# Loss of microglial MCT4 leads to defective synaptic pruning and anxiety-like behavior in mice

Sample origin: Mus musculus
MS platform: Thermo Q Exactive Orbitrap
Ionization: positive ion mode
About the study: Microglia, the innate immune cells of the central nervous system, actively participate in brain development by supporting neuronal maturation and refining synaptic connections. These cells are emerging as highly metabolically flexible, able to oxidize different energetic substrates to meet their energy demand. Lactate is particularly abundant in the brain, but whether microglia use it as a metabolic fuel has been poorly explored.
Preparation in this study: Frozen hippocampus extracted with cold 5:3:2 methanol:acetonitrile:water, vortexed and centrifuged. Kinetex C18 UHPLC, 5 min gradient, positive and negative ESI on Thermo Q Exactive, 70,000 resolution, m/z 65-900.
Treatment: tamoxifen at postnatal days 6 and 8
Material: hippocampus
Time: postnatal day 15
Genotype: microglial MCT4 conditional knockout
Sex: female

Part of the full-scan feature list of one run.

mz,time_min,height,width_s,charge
193.974,1.41,9.9e4,3,-
255.944,1.41,9.7e4,7,-
162.008,1.41,9.6e4,3,-
133.975,1.41,8.6e4,6,-
152.947,1.41,8.5e4,19,-
160.970,1.41,7.4e4,17,-
288.922,1.41,7.3e4,7,-
135.970,1.41,4.9e4,47,-
138.986,1.41,4.8e4,29,-
366.865,1.41,4.5e4,5,-
417.847,1.41,4.0e4,7,-
225.132,1.41,3.9e4,7,-
106.992,1.41,3.8e4,11,-
125.003,1.41,3.6e4,9,-
169.007,1.41,3.1e4,2,-
70.065,1.41,3.1e4,4,-
111.081,1.41,3.0e4,4,-
195.099,1.41,3.0e4,4,-
125.972,1.41,2.8e4,6,-
70.514,1.42,7.3e4,24,-
81.070,1.42,7.0e4,47,-
289.927,1.42,6.6e4,4,-
147.990,1.42,5.7e4,11,-
123.117,1.42,3.9e4,26,-
231.971,1.42,3.9e4,4,-
133.927,1.42,3.5e4,5,-
126.537,1.42,3.4e4,3,-
199.133,1.42,3.4e4,3,-
125.961,1.42,3.2e4,7,-
120.015,1.42,3.2e4,5,-
130.982,1.42,2.9e4,6,-
132.975,1.42,1.4e5,53,-
98.509,1.42,1.2e5,3,-
97.065,1.42,4.0e4,11,-
155.071,1.42,3.3e4,8,-
68.993,1.43,3.2e5,8,-
128.020,1.43,7.9e4,11,-
161.970,1.43,5.4e4,28,-
327.080,1.43,4.3e4,7,-
173.001,1.43,3.8e4,8,-
106.029,1.43,3.5e4,4,-
99.012,1.44,4.2e5,54,-
223.523,1.44,5.4e4,7,-
137.096,1.44,4.1e4,24,-
109.065,1.44,4.1e4,7,-
94.547,1.44,3.6e4,9,-
98.014,1.44,2.9e5,56,-
86.006,1.44,3.3e4,2,-
73.065,1.45,1.6e5,54,-
213.979,1.45,3.0e4,6,-
82.019,1.46,5.2e4,10,-
98.961,1.47,3.7e4,8,-
104.532,1.47,3.1e4,6,-
154.984,1.48,1.5e5,5,-
182.977,1.48,1.1e5,19,-
114.961,1.48,7.4e4,46,-
112.520,1.48,5.8e4,3,-
115.979,1.48,5.2e4,29,-
77.043,1.48,4.3e4,13,-
366.865,1.48,4.1e4,3,-
231.084,1.48,3.4e4,6,-
213.185,1.48,3.1e4,4,-
116.524,1.48,2.9e4,6,-
167.006,1.48,2.8e4,2,-
110.016,1.48,1.8e5,10,-
98.509,1.48,1.6e5,6,-
118.968,1.48,6.4e4,27,-
182.996,1.48,4.1e4,6,-
97.076,1.48,3.7e4,5,-
127.972,1.48,3.1e4,5,-
68.993,1.49,3.1e5,2,-
127.076,1.49,9.8e4,63,-
117.028,1.49,5.4e4,6,-
121.101,1.49,3.7e4,8,-
128.046,1.49,3.0e4,3,-
260.011,1.49,2.9e4,2,-
133.975,1.49,8.6e4,3,-
130.978,1.49,6.4e4,36,-
151.938,1.49,5.5e4,11,-
128.071,1.49,5.2e4,54,-
120.966,1.49,4.3e4,4,-
170.958,1.49,3.8e4,3,-
391.284,1.49,3.4e4,5,-
180.160,1.49,3.1e4,2,-
130.492,1.50,3.4e4,8,-
94.065,1.50,3.0e4,2,-
143.107,1.50,2.9e4,1,-
87.004,1.50,4.5e5,38,-
85.029,1.50,3.3e4,4,-
113.969,1.51,8.6e4,14,-
97.040,1.51,3.8e4,12,-
114.967,1.52,4.3e5,53,-
131.979,1.52,5.5e4,8,-
174.999,1.52,4.3e4,7,-
150.996,1.52,4.1e4,9,-
159.055,1.52,3.7e4,4,-
195.100,1.52,3.3e4,3,-
181.123,1.52,3.1e4,5,-
151.076,1.52,2.9e4,3,-
242.983,1.52,2.5e4,2,-
126.972,1.52,2.6e5,54,-
133.975,1.52,8.0e4,3,-
115.029,1.52,7.4e4,8,-
159.962,1.52,5.3e4,25,-
93.016,1.52,4.5e4,7,-
204.967,1.52,4.4e4,11,-
129.959,1.52,3.6e4,4,-
119.026,1.52,3.5e4,4,-
155.070,1.52,3.4e4,12,-
100.112,1.52,3.4e4,4,-
124.544,1.52,3.3e4,4,-
112.520,1.52,3.2e4,1,-
82.014,1.52,2.4e4,2,-
101.509,1.53,4.9e4,16,-
72.009,1.53,3.6e4,12,-
140.952,1.53,3.3e4,7,-
104.512,1.53,3.1e4,3,-
228.232,1.53,2.7e4,5,-
100.510,1.54,2.7e5,52,-
110.016,1.54,2.2e5,11,-
154.985,1.54,1.9e5,6,-
131.969,1.54,6.1e4,11,-
149.024,1.54,4.3e4,12,-
112.519,1.54,3.7e4,3,-
391.284,1.54,3.7e4,2,-
97.534,1.54,3.4e4,1,-
77.001,1.54,4.6e4,10,-
77.043,1.54,4.0e4,10,-
151.983,1.54,2.7e4,4,-
114.972,1.55,2.3e5,53,-
142.098,1.55,7.7e4,9,-
142.978,1.55,6.0e4,9,-
100.014,1.55,5.9e4,15,-
131.979,1.55,4.8e4,9,-
147.990,1.55,4.4e4,4,-
170.563,1.55,4.3e4,5,-
78.500,1.55,4.0e4,9,-
275.960,1.55,3.9e4,14,-
325.043,1.55,3.7e4,5,-
110.009,1.55,3.4e4,5,-
319.114,1.55,2.8e4,2,-
140.962,1.55,9.8e4,25,-
111.023,1.55,9.6e4,5,-
141.091,1.55,9.5e4,66,-
366.865,1.55,3.3e4,4,-
241.216,1.55,3.1e4,5,-
125.961,1.55,3.0e4,3,-
133.927,1.55,2.8e4,9,-
148.977,1.56,2.8e5,34,-
141.953,1.56,6.3e4,15,-
150.050,1.57,4.4e4,5,-
186.956,1.58,4.2e5,44,-
305.900,1.58,9.4e4,4,-
133.975,1.58,9.1e4,10,-
178.549,1.58,5.7e4,3,-
285.893,1.58,4.8e4,29,-
126.956,1.58,4.8e4,22,-
254.949,1.58,4.8e4,30,-
227.201,1.58,4.5e4,21,-
126.537,1.58,3.8e4,3,-
138.991,1.58,3.6e4,12,-
122.097,1.58,3.1e4,3,-
199.988,1.58,6.5e5,22,-
170.985,1.58,3.5e5,24,-
287.889,1.58,3.4e5,6,-
328.915,1.58,2.7e5,6,-
186.981,1.58,1.5e5,17,-
125.071,1.58,1.5e5,11,-
236.939,1.58,1.4e5,34,-
283.263,1.58,1.1e5,66,-
104.107,1.58,1.1e5,4,-
143.082,1.58,9.5e4,12,-
276.897,1.58,8.9e4,3,-
140.068,1.58,7.1e4,6,-
139.048,1.58,6.7e4,6,-
355.876,1.58,5.2e4,12,-
314.850,1.58,5.1e4,9,-
331.915,1.58,4.9e4,22,-
141.051,1.58,4.5e4,18,-
94.065,1.58,4.4e4,3,-
169.123,1.58,4.1e4,31,-
202.108,1.58,4.0e4,9,-
197.993,1.58,3.7e4,15,-
417.847,1.58,3.7e4,9,-
170.129,1.58,3.7e4,7,-
120.966,1.58,3.4e4,3,-
224.996,1.58,3.3e4,3,-
72.045,1.58,3.3e4,5,-
169.007,1.58,3.3e4,4,-
111.055,1.58,3.2e4,4,-
139.998,1.58,2.8e4,5,-
116.524,1.58,2.7e4,3,-
109.065,1.58,2.6e4,5,-
269.211,1.58,2.6e4,2,-
84.081,1.59,7.3e4,57,-
107.517,1.59,6.2e4,9,-
180.160,1.59,3.9e4,9,-
97.065,1.59,3.9e4,13,-
405.010,1.59,3.7e4,6,-
139.112,1.59,3.7e4,15,-
241.216,1.59,3.6e4,3,-
124.544,1.59,3.2e4,3,-
140.982,1.59,3.2e4,13,-
154.059,1.59,2.9e4,3,-
112.956,1.59,2.7e4,4,-
100.011,1.59,3.4e5,54,-
116.972,1.59,9.3e4,30,-
214.004,1.59,4.8e4,17,-
243.017,1.59,4.3e4,5,-
214.518,1.60,4.7e4,4,-
142.978,1.60,3.5e4,2,-
132.066,1.62,2.9e4,3,-
171.138,1.62,2.3e4,2,-
129.959,1.62,3.4e4,5,-
315.064,1.63,4.8e4,8,-
366.865,1.63,2.9e4,3,-
143.107,1.63,2.8e4,4,-
224.128,1.64,3.3e5,8,-
68.993,1.64,3.3e5,4,-
242.100,1.64,1.9e5,10,-
158.036,1.64,1.1e5,3,-
147.053,1.64,6.7e4,6,-
170.563,1.64,4.9e4,5,-
104.532,1.64,3.8e4,9,-
129.091,1.64,3.6e4,10,-
125.973,1.64,3.4e4,3,-
126.028,1.64,3.1e4,4,-
128.046,1.64,3.0e4,8,-
209.154,1.64,2.8e4,2,-
325.043,1.64,2.3e4,2,-
182.977,1.65,1.0e5,12,-
226.016,1.65,3.3e4,5,-
147.990,1.65,3.2e4,2,-
136.076,1.65,3.2e4,18,-
176.056,1.65,1.0e5,3,-
159.055,1.65,3.4e4,3,-
210.061,1.65,3.3e4,2,-
158.045,1.65,3.1e4,3,-
215.016,1.66,1.4e5,3,-
225.132,1.66,4.9e4,8,-
608.089,1.66,4.5e4,5,-
182.962,1.66,4.4e4,5,-
271.001,1.66,4.3e4,2,-
145.990,1.66,4.1e4,7,-
112.510,1.66,4.0e4,4,-
133.979,1.66,3.2e4,3,-
287.980,1.66,1.1e5,3,-
173.001,1.66,6.5e4,3,-
344.059,1.66,5.9e4,2,-
113.036,1.66,5.0e4,13,-
195.138,1.66,3.6e4,5,-
318.887,1.66,3.2e4,6,-
227.128,1.66,3.2e4,6,-
181.123,1.66,3.0e4,8,-
127.112,1.66,2.8e4,3,-
184.986,1.67,3.8e5,51,-
72.937,1.67,2.5e5,11,-
305.098,1.67,2.3e5,1,-
322.077,1.67,1.7e5,2,-
327.080,1.67,1.1e5,2,-
182.994,1.67,1.1e5,28,-
131.980,1.67,4.7e4,4,-
183.982,1.67,4.3e4,22,-
241.216,1.67,3.6e4,2,-
211.132,1.67,3.3e4,9,-
142.991,1.67,2.7e4,2,-
384.115,1.67,1.1e5,2,-
90.529,1.67,6.7e4,3,-
125.964,1.67,4.1e4,2,-
197.154,1.67,3.4e4,12,-
138.055,1.68,3.6e4,5,-
68.993,1.68,3.6e5,1,-
247.167,1.68,1.4e5,1,-
173.078,1.68,5.2e4,3,-
208.133,1.69,2.8e5,2,-
110.016,1.69,2.8e5,5,-
189.124,1.69,2.3e5,1,-
178.123,1.69,7.7e4,1,-
132.102,1.69,5.6e4,2,-
149.024,1.69,3.9e4,7,-
126.537,1.69,3.1e4,4,-
166.991,1.69,3.1e4,1,-
113.961,1.70,8.9e4,2,-
100.112,1.70,8.6e4,3,-
256.176,1.71,6.9e5,1,-
284.207,1.71,6.5e5,1,-
136.062,1.71,3.4e5,2,-
183.986,1.71,1.4e5,4,-
136.112,1.71,1.2e5,7,-
247.129,1.71,1.1e5,1,-
94.547,1.71,3.9e4,6,-
229.155,1.71,4.6e5,1,-
176.074,1.71,3.8e5,2,-
113.960,1.71,1.2e5,14,-
141.983,1.72,3.8e5,20,-
118.065,1.72,3.6e5,1,-
261.145,1.72,2.0e5,1,-
183.102,1.72,1.8e5,2,-
143.073,1.72,1.0e5,1,-
112.520,1.72,7.0e4,6,-
150.128,1.72,7.1e5,4,1
314.181,1.72,4.8e5,1,-
319.137,1.72,4.8e5,1,-
94.546,1.72,1.1e5,9,-
229.137,1.72,1.0e5,2,-
113.007,1.72,8.8e4,5,-
106.029,1.72,5.9e4,6,-
86.097,1.72,5.7e4,5,-
111.985,1.73,3.1e5,19,-
111.541,1.73,2.5e5,7,-
103.032,1.73,1.6e5,8,-
95.044,1.73,1.1e5,7,-
120.081,1.73,8.7e4,3,-
89.060,1.73,7.2e4,4,-
148.112,1.73,6.5e4,2,-
154.984,1.73,3.5e5,8,-
157.084,1.73,2.5e5,1,-
200.996,1.73,2.4e5,12,-
225.110,1.73,1.9e5,2,-
100.076,1.73,1.2e5,3,-
112.519,1.73,9.2e4,4,-
135.992,1.73,8.3e4,7,-
167.107,1.73,8.2e4,6,-
150.996,1.73,6.1e4,12,-
432.281,1.74,5.1e5,1,-
110.016,1.75,4.6e5,5,-
182.979,1.75,8.7e4,9,-
99.081,1.75,7.5e4,5,-
127.967,1.75,6.7e4,8,-
164.144,1.75,6.4e4,3,-
167.999,1.76,3.1e5,9,-
114.091,1.76,3.1e5,4,-
90.009,1.76,5.1e5,10,-
88.509,1.76,5.0e5,6,-
158.986,1.76,4.5e5,9,-
90.507,1.76,2.4e5,6,-
157.029,1.76,7.2e4,8,-
173.079,1.76,6.0e4,7,-
185.115,1.77,3.7e5,14,-
113.071,1.77,3.1e5,20,-
74.097,1.77,2.0e5,12,-
159.084,1.77,1.7e5,11,-
145.986,1.77,7.9e4,5,-
68.993,1.77,5.8e5,5,-
208.040,1.77,5.2e5,8,-
153.994,1.77,4.6e5,10,-
176.144,1.77,3.4e5,3,-
212.012,1.77,2.1e5,7,-
124.087,1.77,1.9e5,8,-
113.017,1.77,1.9e5,8,-
140.986,1.77,1.8e5,14,-
778.411,1.77,1.5e5,4,-
778.553,1.77,1.5e5,2,-
149.024,1.77,1.3e5,3,-
91.505,1.77,1.2e5,7,-
73.532,1.77,7.4e4,5,-
169.978,1.78,6.0e5,9,-
239.175,1.78,2.8e5,3,-
118.032,1.78,2.0e5,4,-
164.067,1.78,1.5e5,7,-
143.011,1.78,1.3e5,7,-
162.575,1.78,1.3e5,1,-
174.999,1.78,1.3e5,8,-
91.006,1.78,1.1e5,9,-
89.008,1.78,1.1e5,10,-
94.547,1.78,1.1e5,3,-
681.360,1.78,9.2e4,3,-
137.000,1.78,8.9e4,10,-
226.012,1.78,8.4e4,2,-
182.994,1.78,8.3e4,2,-
178.159,1.78,7.4e4,4,-
160.984,1.78,7.3e4,8,-
222.017,1.78,6.5e4,3,-
166.991,1.78,5.7e4,7,-
140.068,1.78,5.3e4,5,-
355.877,1.78,5.0e4,4,-
223.142,1.78,4.5e5,1,-
215.979,1.78,3.1e5,3,-
778.842,1.78,1.8e5,2,-
778.697,1.78,1.3e5,3,-
681.487,1.78,1.2e5,4,-
908.145,1.78,9.4e4,3,-
300.278,1.78,6.6e4,2,-
89.002,1.78,4.3e4,5,-
68.993,1.79,5.9e5,4,-
212.144,1.79,5.7e5,72,-
171.100,1.79,3.5e5,2,-
139.999,1.79,7.9e4,4,-
225.015,1.79,7.6e4,6,-
133.530,1.79,7.3e4,6,-
141.014,1.79,6.8e4,4,-
202.126,1.79,6.5e4,3,-
124.957,1.79,5.9e4,5,-
80.049,1.79,5.3e4,6,-
136.062,1.79,5.0e4,7,-
155.987,1.79,3.1e5,9,-
90.007,1.79,1.8e5,6,-
119.026,1.79,1.1e5,7,-
103.037,1.79,8.5e4,8,-
73.065,1.79,8.1e4,2,-
